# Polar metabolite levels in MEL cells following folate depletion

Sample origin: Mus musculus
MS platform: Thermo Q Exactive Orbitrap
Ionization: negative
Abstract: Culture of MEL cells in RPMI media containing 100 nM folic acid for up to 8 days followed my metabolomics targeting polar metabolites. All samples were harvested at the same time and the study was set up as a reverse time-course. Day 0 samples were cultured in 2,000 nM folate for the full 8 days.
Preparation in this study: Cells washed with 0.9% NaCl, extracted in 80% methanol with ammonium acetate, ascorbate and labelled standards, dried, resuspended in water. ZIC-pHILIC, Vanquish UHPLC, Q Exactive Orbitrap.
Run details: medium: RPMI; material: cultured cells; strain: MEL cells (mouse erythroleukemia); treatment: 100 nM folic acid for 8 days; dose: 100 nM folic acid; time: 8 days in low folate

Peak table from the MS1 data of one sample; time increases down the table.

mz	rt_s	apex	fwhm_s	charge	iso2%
227.068	435	1.1e5	9	-	-
367.053	435	1.1e5	14	-	-
193.036	435	1.0e5	9	-	-
127.004	435	9.5e4	34	-	-
275.998	435	9.2e4	11	-	-
113.036	435	8.8e4	14	-	-
183.987	435	8.3e4	11	-	-
192.034	435	8.0e4	11	-	-
175.062	435	8.0e4	7	-	-
280.068	435	7.4e4	16	-	-
291.036	435	5.3e4	11	-	-
113.000	435	4.3e4	16	-	-
157.015	435	4.3e4	9	-	-
269.213	435	4.3e4	9	-	-
212.835	435	4.1e4	11	-	-
121.032	435	3.2e4	11	-	-
157.026	437	1.9e5	9	-	-
114.936	437	1.6e5	32	-	-
242.080	437	1.2e5	14	-	-
254.002	437	1.2e5	53	-	-
129.014	437	1.1e5	7	-	-
191.010	437	1.1e5	25	-	-
121.082	437	8.1e4	9	-	-
134.046	437	7.1e4	41	-	-
275.022	437	7.0e4	9	-	-
271.043	437	6.3e4	18	-	-
349.054	437	5.4e4	9	-	-
273.025	437	5.3e4	11	-	-
145.051	437	4.9e4	23	-	-
349.042	437	4.7e4	9	-	-
356.094	437	4.4e4	9	-	-
213.997	437	4.2e4	11	-	-
138.988	437	3.5e4	16	-	-
409.044	439	2.6e5	94	-	-
339.201	439	1.6e5	85	-	-
129.025	439	1.3e5	9	-	-
125.900	439	1.1e5	55	-	-
129.024	439	1.0e5	23	-	-
147.067	439	5.0e4	23	-	-
234.984	439	3.9e4	18	-	-
